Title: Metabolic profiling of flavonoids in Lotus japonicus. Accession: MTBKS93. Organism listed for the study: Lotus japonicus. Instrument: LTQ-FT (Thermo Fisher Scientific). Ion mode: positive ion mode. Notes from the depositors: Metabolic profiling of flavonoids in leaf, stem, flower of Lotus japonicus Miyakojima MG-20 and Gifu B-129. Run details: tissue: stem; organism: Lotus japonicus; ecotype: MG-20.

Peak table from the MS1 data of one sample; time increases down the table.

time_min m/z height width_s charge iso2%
49.96 394.207 1.6e4 5 - -
49.96 810.392 1.5e4 13 - -
49.96 1013.531 1.3e4 7 - -
49.97 551.335 3.7e4 3 - -
49.97 830.365 1.9e4 8 1 -
50.71 810.411 1.5e4 7 - -
50.73 1101.689 2.3e4 6 1 -
50.88 1123.670 4.9e4 4 - -
50.92 1102.650 1.7e4 6 - -
51.06 1101.652 3.0e4 11 - -
51.06 405.207 1.8e4 14 - -
51.06 1104.703 1.5e4 8 - -
51.08 478.978 2.6e4 4 - -
51.09 308.000 1.4e4 6 - -
51.10 405.458 1.5e4 12 - -
51.10 304.640 1.5e4 10 2 -
51.22 310.000 5.6e4 3 - -
51.22 1123.645 2.4e4 2 - -
51.22 1165.612 1.9e4 3 - -
51.23 405.458 1.5e4 6 - -
51.24 540.612 1.4e4 18 - -
51.27 378.033 3.0e4 2 - -
51.29 405.207 2.6e4 19 - -
51.29 304.640 1.6e4 7 - -
51.29 308.000 1.5e4 5 - -
51.30 482.984 7.3e4 3 - -
51.30 816.967 4.9e4 4 - -
51.31 405.458 1.6e4 9 - -
51.33 484.975 1.7e4 8 - -
51.35 582.810 1.7e4 5 - -
51.36 478.987 8.8e4 3 1 -
51.37 551.351 6.6e4 5 1 -
51.37 551.853 2.0e4 7 2 -
51.37 308.000 1.4e4 7 - -
51.39 816.962 3.6e4 5 - -
51.40 405.207 2.3e4 16 - -
51.43 550.848 2.2e4 10 - -
51.43 1102.656 2.2e4 6 - -
51.47 540.942 4.8e4 5 - -
51.47 378.033 3.9e4 4 - -
51.51 550.847 2.4e4 5 - -
51.51 405.458 1.8e4 33 - -
51.53 582.810 2.1e4 47 2 -
51.53 304.640 1.6e4 9 - -
51.53 816.963 5.8e4 3 - -
51.53 817.947 1.4e4 3 - -
51.55 818.911 2.4e4 3 - -
51.55 484.981 1.7e4 5 - -
51.56 1101.654 3.1e4 20 - -
51.56 550.847 2.4e4 6 - -
51.57 376.039 3.9e4 3 - -
51.57 309.997 2.0e4 22 - -
51.58 1133.153 2.0e4 17 2 -
51.62 405.208 2.4e4 6 - -
51.62 308.000 1.7e4 11 - -
51.63 561.249 2.3e4 3 - -
51.66 812.966 2.8e4 4 - -
51.67 304.641 1.9e4 6 - -
51.68 1102.658 2.3e4 6 - -
51.69 1166.616 1.9e4 14 - -
51.79 1101.654 3.7e4 8 - -
51.79 550.848 2.9e4 13 - -
51.80 815.963 2.0e4 3 - -
51.81 308.000 1.5e4 4 - -
51.82 674.130 3.0e4 38 - -
51.83 816.960 6.3e4 3 - -
51.83 1164.569 1.8e4 2 - -
51.89 484.980 2.2e4 4 - -
51.90 1101.654 3.4e4 14 - -
51.90 550.848 3.0e4 20 1 -
51.92 405.207 2.6e4 19 2 -
51.92 405.458 1.9e4 16 - -
51.92 1133.153 1.8e4 13 - -
51.93 818.913 1.6e4 6 - -
51.95 609.268 2.9e4 47 1 -
51.95 304.641 2.1e4 23 2 -
51.95 308.001 1.9e4 11 - -
51.95 814.966 1.6e4 19 - -
51.95 540.612 1.5e4 6 3 -
51.96 405.458 1.7e4 8 - -
51.99 816.967 5.8e4 4 - -
51.99 815.972 2.6e4 2 - -
52.00 439.959 1.9e4 3 - -
52.06 551.854 2.9e4 50 - -
52.07 814.968 3.2e4 2 1 -
52.07 405.207 2.5e4 8 - -
52.09 405.457 1.9e4 4 - -
52.10 610.265 4.8e4 2 - -
52.10 378.033 3.4e4 3 - -
52.11 1123.626 2.1e4 5 - -
52.12 1101.654 3.6e4 5 1 -
52.12 1133.652 1.8e4 8 - -
52.12 1361.759 1.5e4 17 - -
52.14 405.458 2.1e4 4 - -
52.14 308.000 2.0e4 6 - -
52.15 311.993 2.0e4 3 - -
52.17 405.207 2.5e4 7 - -
52.18 814.968 6.2e4 3 - -
52.18 550.848 3.1e4 6 - -
52.18 1134.651 1.4e4 7 - -
52.22 552.352 2.3e4 3 - -
52.25 550.847 3.0e4 4 - -
52.25 304.641 2.1e4 21 - -
52.29 309.998 2.2e4 12 - -
52.31 550.848 2.7e4 10 - -
52.31 1361.258 2.2e4 12 - -
52.32 583.306 3.9e4 3 - -
52.32 481.990 3.4e4 3 - -
52.37 405.208 3.1e4 17 - -
52.37 842.876 1.7e4 5 - -
52.40 1166.614 4.5e4 3 - -
52.41 1164.570 5.1e4 4 - -
52.41 484.981 4.1e4 3 - -
52.42 405.458 2.0e4 14 - -
52.42 308.000 1.9e4 10 - -
52.42 304.640 1.9e4 3 2 -
52.42 309.997 1.7e4 11 - -
52.43 582.810 1.8e4 18 - -
52.43 1132.651 1.4e4 13 - -
52.44 378.032 5.8e4 3 - -
52.48 1102.657 2.4e4 6 - -
52.49 610.271 5.9e4 3 - -
52.50 816.967 7.1e4 4 - -
52.52 405.207 2.3e4 8 - -
52.52 583.808 1.5e4 15 - -
52.55 818.954 3.1e4 3 - -
52.59 1101.654 4.4e4 35 - -
52.59 550.848 3.4e4 12 - -
52.60 816.959 8.4e4 3 - -
52.60 1123.631 3.9e4 5 - -
52.60 1164.580 2.6e4 4 - -
52.61 309.997 1.7e4 8 - -
52.61 561.582 6.3e4 4 - -
52.62 304.640 2.0e4 15 - -
52.63 818.956 5.4e4 7 - -
52.65 405.207 2.7e4 8 - -
52.65 1102.658 2.3e4 5 - -
52.68 814.965 5.1e4 2 - -
52.71 540.613 1.4e4 7 - -
52.75 405.458 1.8e4 4 - -
52.76 304.640 2.3e4 6 - -
52.80 1123.627 5.3e4 3 - -
52.80 1164.619 4.5e4 20 - -
52.80 1125.683 1.6e4 11 - -
52.81 551.854 2.5e4 16 - -
52.81 1132.651 1.3e4 14 - -
52.82 818.957 4.8e4 4 - -
52.82 484.975 2.5e4 3 - -
52.82 1360.759 1.6e4 20 - -
52.83 811.393 4.5e4 3 - -
52.83 376.038 1.9e4 15 - -
52.84 1134.652 1.7e4 29 - -
52.89 308.000 1.8e4 6 - -
52.90 818.956 4.8e4 3 - -
52.93 309.999 8.9e4 3 - -
52.93 405.458 2.0e4 9 - -
52.97 816.961 8.6e4 3 - -
52.97 311.996 4.7e4 3 - -
52.99 1165.614 7.2e4 3 - -
53.00 405.458 2.1e4 4 - -
53.01 405.207 2.6e4 14 2 -
53.03 550.848 3.6e4 45 - -
53.03 551.854 3.0e4 14 - -
53.03 1133.153 2.2e4 31 - -
53.03 304.640 2.0e4 16 2 -
53.03 1134.652 1.6e4 9 - -
53.03 550.842 1.4e4 4 - -
53.04 1163.615 6.1e4 78 - -
53.04 309.998 1.7e4 7 - -
53.08 376.036 4.9e4 3 - -
53.09 812.419 1.5e4 13 - -
53.12 304.640 1.9e4 7 2 -
53.13 816.959 8.4e4 4 - -
53.15 815.967 2.1e4 3 - -
53.17 1101.654 4.4e4 25 - -
53.17 405.458 2.0e4 10 - -
53.19 304.640 1.9e4 8 - -
53.19 484.977 2.1e4 3 - -
53.19 380.032 1.8e4 4 - -
53.21 812.966 3.5e4 4 - -
53.24 814.965 7.8e4 3 - -
53.25 1134.152 2.0e4 15 - -
53.26 552.354 5.1e4 3 - -
53.26 405.457 1.8e4 10 - -
53.29 481.985 2.3e4 3 - -
53.31 309.997 2.1e4 13 - -
53.31 405.458 2.1e4 8 - -
53.37 378.034 1.4e4 10 - -
53.40 307.999 3.9e4 5 - -
53.40 304.640 2.1e4 9 2 -
53.41 540.611 2.0e4 6 - -
53.42 582.810 1.8e4 8 - -
53.42 583.807 1.4e4 14 1 -
53.44 405.207 2.8e4 20 2 -
53.44 378.035 1.6e4 11 - -
53.51 309.997 1.8e4 17 - -
53.52 818.997 7.8e4 3 - -
53.52 376.039 5.0e4 3 - -
53.53 550.841 1.3e4 6 - -
53.54 814.963 8.4e4 3 - -
